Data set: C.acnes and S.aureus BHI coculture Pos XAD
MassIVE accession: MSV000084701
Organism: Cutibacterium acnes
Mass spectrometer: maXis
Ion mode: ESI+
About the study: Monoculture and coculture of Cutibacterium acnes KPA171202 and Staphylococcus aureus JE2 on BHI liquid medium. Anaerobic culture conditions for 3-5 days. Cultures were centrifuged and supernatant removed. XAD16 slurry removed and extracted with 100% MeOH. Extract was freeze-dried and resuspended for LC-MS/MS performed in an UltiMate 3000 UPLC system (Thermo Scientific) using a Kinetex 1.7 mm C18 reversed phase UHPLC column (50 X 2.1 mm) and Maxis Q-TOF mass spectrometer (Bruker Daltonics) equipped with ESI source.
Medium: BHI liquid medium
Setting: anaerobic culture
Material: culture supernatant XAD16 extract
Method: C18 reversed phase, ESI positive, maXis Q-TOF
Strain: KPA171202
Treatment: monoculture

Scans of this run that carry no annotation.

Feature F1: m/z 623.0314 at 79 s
mz: [540.0059,623.0322,477.9886,558.0168,393.9696,475.9931,455.9833,415.9710,413.9757,331.9508,541.0089,289.9426,457.9857,351.9600,353.9548,329.9553,478.9882,395.9667,333.9509,287.9447,204.9737]
intensity: [100,93,35,33,23,20,17,15,14,10,10,9,7,6,6,5,5,5,4,4,4]

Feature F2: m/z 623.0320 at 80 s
mz: [623.0320,540.0067,477.9908,558.0164,475.9946,455.9890,393.9719,413.9745,415.9727,541.0089,331.9546,289.9434,457.9807,478.9908,351.9586,559.0199,287.9477,290.9262,291.9375,125.9904,373.9600,391.9771,353.9585]
intensity: [100,89,41,31,21,21,19,14,14,12,11,8,6,6,5,4,4,4,4,4,4,4,3]

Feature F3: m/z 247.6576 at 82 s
mz: [231.1231,110.0727,176.1171,229.1552,232.1248,195.1129,235.1166,221.1396,238.1663,237.1370,190.1018,115.0867,166.0584,129.1046,209.1355,112.0878,156.0742,162.1022,194.1275,157.1102,151.0897,230.1575,190.1326,111.0756,226.1516,191.1292,178.1331,98.0619]
intensity: [100,55,19,18,16,15,14,13,13,12,9,9,9,9,9,8,8,7,7,6,6,5,5,5,5,4,4,4]

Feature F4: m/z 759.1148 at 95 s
mz: [622.0280,121.0646,623.0329,138.0915,624.0342,540.0048,122.0689]
intensity: [100,41,12,8,4,3,3]

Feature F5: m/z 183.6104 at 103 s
mz: [110.0712,136.0757,111.0751,119.0499,123.0439,156.0765,116.0717,162.1021,147.0417]
intensity: [100,12,8,7,7,6,5,2,2]

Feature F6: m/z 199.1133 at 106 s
mz: [110.0715,178.1347,166.0605,111.0732,181.1064,190.1356,156.0765,95.0606,197.0947,138.0681,197.1267,136.0888]
intensity: [100,8,8,5,5,4,4,3,3,3,2,2]

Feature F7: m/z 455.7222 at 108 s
mz: [244.1287,147.0766,400.1947,227.1032,155.0807,245.1321,343.1676,187.1091,186.1223,171.0734,130.0522,129.1004,213.0871,141.1028,228.1023,226.1160,127.0861,383.1682,228.1348,301.1471,414.1969,268.1252,214.1254,357.1749,285.1505,372.1995,269.1280,367.1830]
intensity: [100,31,18,17,16,14,13,11,9,8,8,8,8,8,7,7,6,6,6,6,6,5,5,5,5,5,5,4]

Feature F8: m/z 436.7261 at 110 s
mz: [157.1330,129.1009,185.1282,313.1885,216.1314,390.1967,255.1463,373.1668,244.0901,228.1335,185.0925,195.0773,136.0763,299.1705,158.1385,212.1035,424.2201,282.1085,310.1045,184.1088,265.0820,157.0957,374.1832,240.1313,375.1638,226.1140,262.1031,427.2245]
intensity: [100,26,25,24,24,20,17,14,11,11,10,10,10,9,9,9,8,8,7,7,7,7,6,6,6,6,5,5]

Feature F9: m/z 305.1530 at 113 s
mz: [227.1132,244.1395,136.0755,173.1280,209.1030,185.0950,228.1161,245.1427,203.1019,138.0664,129.1029,110.0709,137.0777,275.1497,202.1194,115.0870,226.1319,112.0879,201.1242,157.1006]
intensity: [100,80,28,20,16,14,13,11,9,5,5,4,4,3,3,3,3,3,2,2]

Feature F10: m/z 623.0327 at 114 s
mz: [623.0328,540.0067,477.9877,558.0162,393.9707,475.9933,455.9861,415.9719,413.9749,541.0127,331.9523,351.9602,289.9417,457.9847,245.9349,269.9391,125.9928,309.9511,416.9599,290.9258,287.9460,373.9641,395.9637,333.9472,274.9321,291.9372,478.9894]
intensity: [100,99,43,32,24,20,19,15,14,13,12,9,7,7,6,5,5,5,5,4,4,4,4,4,4,4,4]

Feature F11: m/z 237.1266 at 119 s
mz: [146.0596,175.1181,129.1009,147.0596,115.0876,112.0873,157.1093,110.0729,130.1043,156.0770,158.0952,136.0829,227.1122,185.0929,120.0806,168.1135,235.1196,127.0857,128.0504,214.1133,167.1199,147.1144,166.0706,183.1467,232.1358,159.0925,138.0668,141.1049]
intensity: [100,23,17,12,10,9,9,9,9,8,8,8,8,7,7,7,7,6,6,6,6,6,6,5,5,5,5,5]

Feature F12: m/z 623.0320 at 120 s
mz: [623.0317,540.0061,477.9890,558.0176,475.9932,393.9706,415.9702,455.9850,413.9775,331.9518,541.0114,351.9557,289.9398,457.9828,478.9935,353.9540,559.0233,291.9394,354.9376,204.9725]
intensity: [100,92,37,27,18,18,16,15,12,10,10,7,6,5,5,4,4,4,4,3]

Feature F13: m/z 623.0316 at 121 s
mz: [540.0068,623.0329,477.9885,558.0157,475.9933,455.9872,393.9701,415.9688,331.9501,413.9748,541.0076,289.9434,287.9464,457.9851,351.9583,478.9863,353.9505,395.9692,391.9736,269.9370,311.9480,333.9510,559.0171,291.9420]
intensity: [100,93,40,30,22,17,15,15,14,11,11,7,7,6,6,6,5,4,4,4,4,4,4,4]

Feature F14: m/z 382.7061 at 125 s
mz: [187.1057,254.1612,155.0816,157.1334,225.0992,311.1801,110.0711,185.1013,164.0817,266.1575,129.1037,195.1131,197.1043,283.1888,188.1094,171.0755,136.0751,212.1370,143.1178,156.0776,127.0844,231.1227,381.1746,237.1319,251.0999,251.1498,173.1290,244.1282]
intensity: [100,27,25,22,21,20,18,17,16,16,15,14,13,13,13,12,12,11,11,11,11,11,11,10,10,10,10,10]

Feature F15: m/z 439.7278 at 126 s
mz: [244.1283,147.0757,245.1327,227.1019,169.1332,175.1190,197.1286,127.0850,228.1003,155.0799,130.0501,110.0706,115.0887,437.2456,311.1834,438.1969,240.1356,129.1004,211.1539,158.0928,351.1613,241.0029]
intensity: [100,22,12,9,8,5,5,4,4,3,3,3,3,3,3,3,3,2,2,2,2,2]

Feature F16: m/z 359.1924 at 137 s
mz: [189.0866,143.1196,190.0923,215.1397,141.1045,110.0677,129.1005,211.1073,136.0763,155.0819,130.0490,183.1477,223.0991,231.0958,185.1033,217.1165,141.0668,143.0752,151.0876,156.0247,187.1398,171.0739,127.0858,185.1664,295.2042,209.1396,100.0760,179.1028]
intensity: [100,15,13,12,8,7,7,7,6,5,4,4,3,3,3,3,3,3,3,3,3,3,3,3,3,2,2,2]

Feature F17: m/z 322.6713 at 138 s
mz: [143.1172,175.1187,171.0744,158.0936,143.0817,159.0764,116.0722,187.0701,287.1332,300.1214,269.1244,304.1634,173.1280,112.0883,141.0647,227.1018,129.1019,241.1351,238.1183,317.1431,171.1111,102.0536,144.1210,286.1491,176.1234,115.0871,271.1377,272.1232]
intensity: [100,88,33,31,31,22,18,17,14,14,14,12,11,10,10,9,9,9,9,8,8,8,7,7,6,6,6,6]

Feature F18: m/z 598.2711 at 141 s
mz: [244.1296,339.2036,159.0765,240.1333,262.1036,187.0701,414.1998,515.2200,511.2523,598.2768,321.1924,361.1683,129.1020,245.1324,454.2299,245.0751,453.2446,214.1163,268.1313,430.2268,171.0762,141.0662,583.2585,301.1490,340.2074,169.0973,227.1067,582.2877]
intensity: [100,54,43,40,37,28,25,24,24,22,19,19,18,18,18,17,16,15,14,13,13,13,12,11,11,11,11,11]

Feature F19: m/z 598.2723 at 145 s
mz: [244.1288,515.2253,240.1348,511.2450,141.0636,159.0755,147.0769,187.0724,414.1943,516.2288,245.1322,453.2505,598.2682,339.1995,227.1034,357.1356,268.1266,329.1496,512.2477,301.1476,484.1956,408.2244,430.2319,171.0729,415.1915,262.1007,340.2042,468.1983]
intensity: [100,31,29,25,24,24,23,21,20,20,16,16,15,14,14,13,13,12,12,10,10,10,10,9,9,9,9,9]

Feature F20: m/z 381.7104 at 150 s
mz: [136.0750,215.1381,129.1023,240.1364,239.1489,181.0974,147.0441,119.0481,211.1175,351.1655,343.2332,137.0769,239.1103,257.1214,367.2105,216.1396,257.1627,240.0976,146.0923,368.1962,110.0718,231.1243,101.0696,222.1253,183.1499,129.0664,169.1027,169.1333]
intensity: [100,35,28,27,20,17,14,11,8,7,7,7,6,5,5,5,4,4,4,4,4,3,3,3,3,3,3,3]

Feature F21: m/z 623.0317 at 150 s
mz: [623.0327,540.0061,477.9888,558.0166,475.9932,455.9880,393.9682,415.9703,413.9766,331.9520,541.0063,289.9413,457.9837,351.9594,287.9501,353.9572,478.9847,333.9494,349.9669,290.9281,373.9626,416.9688,559.0175,395.9645,291.9344,414.9616]
intensity: [100,93,39,34,25,23,23,17,13,11,8,8,8,7,7,6,5,5,5,5,5,4,4,4,4,4]

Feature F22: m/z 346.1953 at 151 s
mz: [110.0714,136.0617,244.1650,185.1628,120.0791,129.1021,195.0769,171.0772,183.1484,213.0894,341.1803,185.0995,247.1324,211.1182,231.1207,141.1030,197.1051,111.0768,139.0860,217.1312,173.0896,159.1091,218.1337,172.0787,249.1330,147.1076,223.1106,221.1388]
intensity: [100,60,37,31,29,28,18,16,16,15,15,14,14,12,12,12,12,12,11,11,11,10,9,9,9,9,9,9]

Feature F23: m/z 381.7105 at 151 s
mz: [136.0751,215.1384,129.1023,239.1496,240.1342,181.0962,147.0440,119.0492,239.1151,216.1411,137.0782,343.2371,351.1691,367.2068,211.1203,241.1369,146.0910,240.0976,292.1306,202.0860,258.0764,222.1260,129.0656,110.0720,257.1266,226.1557,325.2211,182.0965]
intensity: [100,44,35,22,17,14,11,10,8,6,6,5,5,5,5,5,5,4,4,4,4,3,3,3,3,2,2,2]

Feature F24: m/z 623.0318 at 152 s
mz: [623.0324,540.0067,477.9881,558.0154,475.9938,393.9706,455.9871,415.9747,541.0105,413.9768,331.9561,351.9607,289.9403,457.9836,478.9851,602.0152,373.9660,274.9290,287.9489,395.9656,559.0243,349.9674,290.9291,333.9484]
intensity: [100,95,38,33,23,18,18,13,13,12,11,8,7,6,5,5,4,4,4,4,4,4,3,3]

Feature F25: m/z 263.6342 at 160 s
mz: [110.0717,227.1137,209.1013,143.1176,251.1505,166.0591,228.1148,234.1228,181.1093,156.0773,223.1560,244.1640,141.0660,111.0754,102.0557,210.1086,245.1393,120.0840,157.1334,138.0651,224.1607]
intensity: [100,74,16,13,10,8,7,7,7,6,6,6,5,5,5,4,4,3,3,3,2]

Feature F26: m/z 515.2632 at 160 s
mz: [244.1645,110.0714,147.1130,226.1555,129.1018,266.1609,245.1683,515.2637,217.1327,368.2089,488.2889,391.2379,248.1498,483.2634,166.0889,147.0802,377.1935,395.2034,433.1698,227.1483,237.1097,181.1048,277.0827,171.0772,203.1004,245.1230,254.1581,130.0831]
intensity: [100,73,32,24,24,18,18,16,14,12,10,10,10,10,9,9,8,8,7,7,7,7,6,6,6,6,6,5]

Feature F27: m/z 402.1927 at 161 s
mz: [148.0597,129.1013,235.0898,373.1719,240.1328,130.0515,181.1331,258.1420,187.1072,102.0559,327.1635,245.0781,173.0901,199.0690,241.1207,217.0826,332.1448,356.1456,355.1558,344.1443,183.1441,227.0707,138.1269,197.1295,166.0864,314.1352,218.9815,157.0970]
intensity: [100,66,65,59,53,46,40,38,35,33,32,31,28,26,25,25,25,24,22,22,21,18,17,17,17,17,16,16]

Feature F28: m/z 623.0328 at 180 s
mz: [540.0043,623.0326,477.9882,558.0170,393.9704,475.9941,455.9854,413.9760,541.0084,415.9722,331.9512,289.9393,351.9586,259.0937,457.9882,416.9601,395.9673,478.9867,559.0169,352.9423,373.9616,181.0965,197.1236,204.9709,241.0806,329.9565,621.3012,291.9367]
intensity: [100,89,38,31,29,27,23,18,14,13,11,9,8,8,7,6,6,5,5,5,5,5,4,4,4,4,4,4]

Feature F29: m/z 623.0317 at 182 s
mz: [540.0067,623.0308,477.9892,558.0157,393.9695,475.9951,455.9865,331.9533,415.9715,541.0073,413.9757,351.9624,289.9430,457.9837,353.9536,391.9726,287.9466,125.9920,373.9661,329.9580,478.9893,621.2983,269.9355,197.1313,333.9512,290.9256,291.9375,411.9817]
intensity: [100,96,45,37,23,22,21,17,17,14,13,9,8,8,6,6,6,6,6,6,6,5,5,5,5,5,4,4]

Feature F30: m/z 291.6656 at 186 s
mz: [129.1022,240.1327,215.1377,136.0753,181.0986,110.0704,254.1508,247.1041,239.1503,169.1327,241.1367,216.1431,129.0663,115.0892,175.1174,275.1059,222.1225,195.1157,139.0859,248.1108,217.1434,226.1574,185.1061,212.1035,107.0477,208.1402,195.0725,183.1523]
intensity: [100,78,65,64,22,20,18,18,13,11,10,9,9,9,9,8,8,7,6,6,6,6,5,5,5,5,5,5]

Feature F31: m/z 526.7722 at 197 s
mz: [203.1015,223.1553,110.0721,341.2155,244.1306,251.1511,224.1584,204.1021,361.1970,379.2021,226.1221,526.7767,129.1019,301.1495,362.1979,239.1461,242.1512,166.0531,244.1643,155.0836,147.0753,127.0867,430.2298,226.0864,136.0730,178.1337,484.2097,270.1916]
intensity: [100,23,21,17,16,15,10,9,8,8,7,6,6,5,5,5,5,4,4,4,4,4,4,4,4,3,3,3]

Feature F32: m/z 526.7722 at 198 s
mz: [203.1025,223.1555,110.0713,341.2158,251.1491,361.1978,244.1280,244.1617,226.1182,270.1956,301.1452,430.2283,226.0813,204.1082,224.1592,379.2036,127.0879,501.2231,187.1089,239.1506,147.0779,240.1347,195.1149,526.7766,284.1239,111.0752,186.1283,342.2294]
intensity: [100,29,20,18,17,13,12,9,9,8,7,7,7,7,6,6,6,5,5,5,4,4,4,4,4,4,4,4]

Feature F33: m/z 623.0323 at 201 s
mz: [623.0317,540.0064,477.9905,558.0150,393.9687,475.9930,455.9864,415.9734,413.9736,541.0060,331.9510,351.9603,457.9832,559.0222,353.9581,289.9433,478.9833,287.9476,333.9504,395.9670,371.9661,373.9654,292.9255,411.9818,291.9380,329.9571,269.9378,309.9508]
intensity: [100,93,37,31,23,21,16,14,14,13,8,8,6,6,5,5,5,5,5,5,4,4,4,4,4,4,4,4]

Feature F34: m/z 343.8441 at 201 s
mz: [110.0717,244.1651,155.0812,127.0859,129.1013,147.1138,217.1320,120.0807,130.0855,173.1275,266.1605,341.1811,262.1380,240.1291,248.1490,226.1546,240.1686,231.1220,245.1666,288.1506,183.1475,111.0721,115.0878,268.1637,156.0836,249.1323,295.1754,218.1355]
intensity: [100,67,65,47,43,35,29,21,21,19,18,18,16,14,12,12,11,11,11,11,9,9,8,8,8,7,7,7]

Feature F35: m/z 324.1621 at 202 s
mz: [272.1345,273.1374,229.1534,183.1489,200.1497,271.1499,255.1078,212.1021,213.0865,178.0895,120.0814,254.1198,110.0714,183.1232,210.0873,244.1384,112.0875,175.1184,157.1068,129.1027,292.1635,169.0844,274.1414,269.1582,199.0707]
intensity: [100,13,10,10,9,7,6,6,5,5,5,4,4,4,3,3,3,3,3,3,3,2,2,2,2]

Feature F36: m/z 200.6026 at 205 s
mz: [120.0810,110.0713,103.0554,162.1027,121.0849,111.0745,156.0755,132.0788,104.0585,166.0594,163.1124,135.0914]
intensity: [100,82,18,16,13,5,4,3,3,3,2,2]

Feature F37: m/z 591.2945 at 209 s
mz: [332.1444,591.2940,223.1548,235.0918,185.0917,251.1503,110.0713,424.7166,361.1976,333.1479,157.0974,425.2178,411.7264,379.2094,376.1916,314.1328,582.2859,460.2525,240.1346,474.2506,425.7233,501.2318,583.2769,224.1575,148.0600,517.7668,239.1500,178.1322]
intensity: [100,44,38,27,26,26,20,18,15,14,9,8,7,7,7,6,6,6,5,5,5,5,5,5,5,4,4,4]

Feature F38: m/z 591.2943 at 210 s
mz: [332.1443,223.1555,235.0920,251.1503,185.0919,591.2925,110.0716,333.1476,361.1957,424.7168,157.0961,379.2091,314.1350,240.1338,376.1875,411.7224,148.0612,129.1009,244.1283,484.2079,507.2989,582.2856,224.1559,425.2160,501.2324,583.2779,483.2166,178.1342]
intensity: [100,48,35,31,25,24,23,23,16,15,14,12,8,7,7,6,6,6,6,6,5,5,5,5,5,5,5,5]

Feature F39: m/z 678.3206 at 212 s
mz: [678.3202,457.2036,175.1184,300.1198,171.0768,458.2051,177.1009,474.2298,244.1298,414.1962,187.1074,454.2301,317.1462,344.1551,120.0796,189.0877,129.1026,143.0800,158.0899,242.1107,269.1252,661.2968,440.1751,287.1328,357.1750,272.1212,226.1187,268.1280]
intensity: [100,33,15,12,10,7,6,6,6,4,4,3,3,3,3,3,3,3,3,2,2,2,2,2,2,2,2,2]

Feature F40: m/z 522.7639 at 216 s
mz: [332.1437,235.0916,185.0914,472.2388,242.1497,148.0600,157.0977,240.1340,129.1020,373.1690,131.1170,484.2013,314.1342,333.1479,444.2442,239.1491,245.0750,344.1452,217.0815,225.1220,130.0498,356.1858,183.1493,355.1627,473.2450,454.2287,171.0751,470.2244]
intensity: [100,45,32,29,29,21,20,18,17,17,15,14,12,12,12,11,10,10,9,9,8,8,8,7,7,7,7,7]

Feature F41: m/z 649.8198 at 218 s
mz: [314.1700,217.1176,649.8195,388.1684,315.1729,493.2372,413.1603,285.1011,493.7389,573.3146,388.6688,363.1763,647.3281,479.2394,647.2741,436.6942,646.3289,541.7636,235.1184,218.1209,542.2666,221.1029,479.7419,349.1609,494.2367,183.1483,195.1128,389.1699]
intensity: [100,30,20,16,16,13,10,9,7,7,7,6,5,5,5,4,4,4,4,3,3,3,3,3,3,3,2,2]

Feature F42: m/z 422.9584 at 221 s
mz: [129.1018,183.1484,211.1436,228.1698,256.1667,219.1336,414.2766,130.1045,361.7550,217.1190,327.2374,210.1592,157.1337,268.1761,239.1479,184.1514,405.2696,226.1541,310.2121,362.2553,110.0717,257.1972,136.0753,396.2685,197.1255,212.1447,157.1059,173.1267]
intensity: [100,40,18,15,12,9,9,8,8,7,7,7,7,6,6,5,5,5,5,5,5,4,4,4,4,4,4,4]

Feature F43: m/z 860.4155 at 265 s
mz: [373.1708,203.1021,656.3235,374.1741,860.4171,488.2489,460.2547,171.0762,375.1688,686.3995,284.1587,188.1024,657.3305,229.1544,260.1240,256.1649,341.1797,486.2545,658.3270,454.2273,489.2510,687.4060,428.2148,461.2585,244.1281,245.1173,204.1044,376.1716]
intensity: [100,25,20,17,14,11,11,10,9,8,8,7,7,6,6,5,4,4,3,3,3,3,3,3,3,3,2,2]

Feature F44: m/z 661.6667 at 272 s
mz: [341.1809,244.1288,461.2398,342.1844,245.1273,120.0800,147.0768,183.1494,357.2119,269.1055,397.1644,462.2414,312.1900,395.2289,485.2415,211.1431,278.1490,217.1318,261.1232,296.1595,229.1532,380.1697,659.3580,526.2689,215.1385,230.1124,363.1746,488.2515]
intensity: [100,59,31,19,15,15,13,11,10,10,9,9,8,8,8,8,7,7,7,7,7,7,7,6,6,6,6,5]

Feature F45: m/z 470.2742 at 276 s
mz: [229.1538,245.1287,410.2501,230.1566,155.0813,342.2032,228.1016,467.2710,127.0866,183.1487,172.1109,342.7029,439.2770,254.1500,393.2230,356.1978,382.2567,217.1344,390.7287,427.2778,404.7260,226.1544,411.2555,313.6923,413.2270,240.1589,336.2010,197.1035]
intensity: [100,17,15,13,12,10,8,8,8,8,5,5,4,4,4,4,4,3,3,3,3,3,3,3,3,3,3,2]

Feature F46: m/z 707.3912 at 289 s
mz: [186.1232,600.8354,214.1179,601.3390,543.3036,116.0707,211.1438,229.1541,326.2064,543.8045,284.1234,183.1482,601.8389,438.2352,169.0967,576.3513,486.7609,187.1262,397.2075,707.3928,244.1294,381.6928,141.1017,529.3066,155.0814,544.3054,438.7393,479.2603]
intensity: [100,47,38,33,29,23,22,19,19,18,15,13,13,11,10,9,9,9,9,9,7,7,6,6,6,6,6,5]

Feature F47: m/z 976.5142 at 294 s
mz: [470.2602,714.3824,976.5121,471.2640,365.2168,715.3850,245.1286,337.2210,316.1862,263.1381,650.2765,360.1915,217.1328,213.1239,211.1432,229.1541,399.2018,373.2048,183.1487,617.3253,594.3232,472.2643,877.4480,609.3389,341.1812,428.2154,366.2207,509.1979]
intensity: [100,33,25,24,14,13,9,9,8,8,7,7,7,6,6,5,5,4,4,4,3,3,3,3,3,3,3,3]

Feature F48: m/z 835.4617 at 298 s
mz: [229.1538,292.1283,421.1712,835.4620,430.2081,377.1820,136.0751,244.1301,428.2114,230.1122,181.0956,790.4128,215.1372,197.1303,383.2265,730.3759,169.1321,617.2949,293.1288,624.8807,422.1675,230.1561,791.4161,341.1814,625.3818,211.1427,275.1006,245.1184]
intensity: [100,62,55,42,31,29,28,24,23,23,22,22,18,17,17,16,16,16,16,15,15,14,13,12,11,11,11,11]

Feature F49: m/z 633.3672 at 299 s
mz: [314.1702,244.1290,213.1230,229.1537,217.1194,197.1276,310.2127,183.1496,245.1284,211.1433,315.1727,169.1331,340.1619,147.0769,296.1609,116.0713,230.1142,214.1245,427.2549,213.1595,226.1174,419.2293,409.2770,217.0831,453.2426,173.1280,312.1918,296.1933]
intensity: [100,62,61,50,16,15,14,13,13,11,11,11,11,9,8,8,8,7,7,7,7,6,6,6,6,5,5,5]

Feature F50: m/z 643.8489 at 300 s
mz: [344.1813,583.3235,244.1285,227.1018,166.0530,455.2641,229.1538,584.3255,505.2323,279.1369,342.1813,211.1438,199.1083,245.1199,319.2112,345.1852,229.1179,326.2057,325.1836,183.1492,171.1491,555.3291,215.1384,226.1190,472.2890,456.2688,307.1650,279.1680]
intensity: [100,84,75,69,41,36,33,31,31,30,26,25,24,24,21,19,17,16,14,14,13,12,12,11,11,10,10,9]

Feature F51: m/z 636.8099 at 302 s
mz: [229.1542,314.1698,212.1028,534.2181,440.2509,230.1572,167.0811,185.0916,183.1483,211.1432,217.1193,159.0751,309.1443,535.2226,516.2087,343.1984,315.1718,244.1278,230.1135,310.2116,441.2534,184.1071,500.2106,302.1709,213.1212,423.2199,245.1218,326.1735]
intensity: [100,24,17,15,14,12,9,7,7,6,5,5,5,5,4,4,4,4,4,4,4,4,3,3,3,3,3,3]
